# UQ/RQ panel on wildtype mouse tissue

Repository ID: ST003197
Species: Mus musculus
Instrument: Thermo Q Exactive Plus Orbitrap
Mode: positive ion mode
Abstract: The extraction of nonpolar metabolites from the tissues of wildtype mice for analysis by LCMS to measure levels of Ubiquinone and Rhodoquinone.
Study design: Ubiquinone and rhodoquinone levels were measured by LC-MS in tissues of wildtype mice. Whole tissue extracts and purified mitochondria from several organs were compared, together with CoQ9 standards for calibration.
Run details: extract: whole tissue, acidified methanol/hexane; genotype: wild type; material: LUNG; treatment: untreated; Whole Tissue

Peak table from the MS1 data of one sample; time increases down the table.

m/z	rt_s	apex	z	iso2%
640.584	487	2.5e4	-	-
830.657	487	2.4e4	-	-
841.665	487	4.9e4	-	-
693.461	487	4.7e4	-	-
731.541	487	4.7e4	-	-
951.689	487	4.6e4	-	-
802.604	487	4.2e4	-	-
845.623	487	4.1e4	-	-
837.576	487	4.0e4	-	-
872.744	487	3.8e4	-	-
993.672	487	3.0e4	-	-
796.639	487	2.9e4	-	-
721.489	487	2.8e4	-	-
671.468	487	2.8e4	-	-
705.504	487	2.7e4	-	-
975.729	487	2.7e4	-	-
904.849	487	5.6e4	-	-
709.501	487	4.7e4	-	-
644.493	487	2.7e4	-	-
862.620	488	3.1e4	-	-
675.497	488	2.8e4	-	-
782.572	488	2.6e4	-	-
929.696	488	4.3e4	-	-
681.494	488	4.0e4	-	-
807.549	488	2.9e4	-	-
677.474	488	4.0e4	-	-
916.697	488	3.5e4	-	-
629.608	488	3.5e4	-	-
635.417	488	3.2e4	-	-
707.479	488	2.8e4	-	-
954.733	488	2.8e4	-	-
761.591	488	2.5e4	-	-
765.515	488	2.3e4	-	-
904.831	488	5.2e4	1	-
880.597	488	4.8e4	-	-
701.412	488	3.1e4	-	-
993.666	488	3.0e4	-	-
961.715	488	2.9e4	-	-
877.575	488	2.5e4	-	-
830.651	488	2.3e4	-	-
839.665	488	3.7e4	-	-
825.574	488	2.6e4	-	-
967.644	489	4.8e4	-	-
923.630	489	4.4e4	-	-
647.461	489	4.2e4	1	-
906.658	489	4.1e4	-	-
785.588	489	3.9e4	-	-
995.680	489	2.8e4	1	-
623.377	489	2.7e4	1	-
977.700	489	2.5e4	-	-
661.447	489	2.3e4	-	-
900.750	489	4.2e4	-	-
829.619	489	2.5e4	-	-
743.435	489	2.8e4	-	-
951.686	489	5.0e4	-	-
967.676	489	3.3e4	-	-
785.577	489	3.3e4	-	-
755.566	489	2.8e4	-	-
862.629	490	2.5e4	-	-
600.471	490	2.4e4	-	-
688.523	490	2.3e4	-	-
705.509	490	2.3e4	-	-
679.478	490	5.5e4	-	-
839.654	490	3.8e4	-	-
811.570	490	2.7e4	-	-
753.495	490	2.5e4	-	-
972.755	490	2.3e4	-	-
890.639	490	2.3e4	-	-
621.433	490	5.4e4	-	-
861.628	490	5.4e4	-	-
949.666	490	5.2e4	-	-
923.633	490	4.7e4	-	-
792.546	490	4.6e4	-	-
840.681	490	4.2e4	-	-
635.417	490	3.1e4	-	-
818.612	490	2.7e4	-	-
833.417	490	2.6e4	-	-
723.492	490	2.5e4	-	-
749.531	490	2.5e4	-	-
671.474	490	2.4e4	-	-
821.587	490	2.3e4	-	-
750.530	490	2.4e4	-	-
851.576	490	2.3e4	-	-
621.442	491	5.6e4	-	-
639.337	491	4.7e4	-	-
929.696	491	4.2e4	-	-
783.565	491	2.8e4	-	-
645.455	491	2.4e4	-	-
957.697	491	2.4e4	-	-
904.831	491	4.8e4	-	-
757.593	491	2.7e4	-	-
888.761	491	2.5e4	-	-
968.670	491	2.4e4	-	-
924.785	491	4.1e4	-	-
949.657	492	4.7e4	-	-
629.608	492	3.3e4	-	-
639.352	492	4.5e4	-	-
782.568	492	2.7e4	1	-
942.738	492	2.7e4	-	-
705.499	492	2.3e4	-	-
878.840	492	2.3e4	-	-
877.578	493	2.3e4	-	-
916.691	493	3.1e4	-	-
671.465	493	2.7e4	-	-
661.446	493	2.5e4	-	-
647.472	493	4.5e4	-	-
944.723	493	4.2e4	-	-
872.743	493	3.6e4	-	-
833.438	493	3.0e4	-	-
758.588	493	2.9e4	-	-
753.498	493	2.6e4	-	-
977.700	493	2.4e4	-	-
733.547	493	2.4e4	-	-
951.666	493	5.1e4	-	-
837.577	493	4.0e4	-	-
969.741	493	2.9e4	1	-
963.729	493	2.6e4	1	79
953.720	494	5.0e4	-	-
995.672	494	2.6e4	-	-
833.576	494	2.5e4	1	-
904.856	494	3.2e4	-	-
949.666	494	5.1e4	-	-
619.432	494	4.4e4	-	-
924.752	494	4.4e4	-	-
901.731	494	3.8e4	-	-
673.488	494	3.7e4	-	-
942.729	494	3.5e4	-	-
757.572	494	2.8e4	-	-
743.418	494	2.5e4	1	-
648.462	494	2.5e4	-	-
688.521	494	2.5e4	-	-
639.335	495	4.6e4	-	-
944.735	495	3.1e4	-	-
811.580	495	3.0e4	-	-
849.587	495	2.4e4	-	-
694.478	495	2.3e4	-	-
817.616	495	4.0e4	-	-
701.410	495	3.6e4	-	-
947.754	495	2.9e4	-	-
825.578	495	2.7e4	-	-
916.703	495	2.8e4	-	-
709.504	495	4.6e4	-	-
814.648	495	4.2e4	-	-
770.623	495	3.6e4	-	-
786.596	495	3.1e4	-	-
993.665	495	2.9e4	1	-
830.644	495	2.6e4	-	-
755.555	495	2.4e4	-	-
965.723	495	2.3e4	-	-
774.434	496	6.3e4	-	-
968.657	496	2.5e4	-	-
970.729	496	2.3e4	-	-
878.811	496	2.4e4	-	-
757.593	496	2.8e4	-	-
797.641	496	2.6e4	-	-
961.706	496	2.6e4	-	-
694.480	496	2.5e4	-	-
969.745	496	2.3e4	-	-
640.585	496	2.3e4	-	-
952.681	496	2.7e4	-	-
751.497	496	2.4e4	-	-
901.752	496	4.1e4	-	-
677.477	496	3.7e4	-	-
707.473	496	3.0e4	-	-
778.570	496	2.5e4	-	-
853.591	496	2.3e4	-	-
923.634	497	3.3e4	-	-
635.414	497	2.9e4	1	-
695.490	497	2.5e4	-	-
951.666	497	5.1e4	-	-
639.337	497	3.9e4	-	-
878.839	497	3.1e4	-	-
829.618	497	2.7e4	-	-
862.629	497	2.3e4	-	-
901.736	497	3.8e4	-	-
675.488	497	2.5e4	-	-
647.472	497	4.9e4	-	-
810.556	497	2.7e4	-	-
658.510	497	2.4e4	-	-
621.438	497	5.3e4	-	-
635.430	499	2.4e4	-	-
679.471	499	3.9e4	-	-
786.606	499	2.4e4	-	-
955.746	499	2.4e4	-	-
878.838	499	2.4e4	-	-
901.751	499	4.2e4	-	-
906.656	499	4.2e4	-	-
942.730	499	4.0e4	-	-
616.624	499	3.3e4	-	-
757.593	499	3.1e4	-	-
743.416	499	2.7e4	-	-
965.715	499	2.7e4	-	-
602.601	499	2.5e4	-	-
691.488	499	2.4e4	-	-
702.538	499	2.3e4	-	-
901.729	499	3.7e4	-	-
971.746	499	2.7e4	-	-
671.461	499	2.5e4	-	-
809.541	499	2.3e4	-	-
731.542	499	4.1e4	-	-
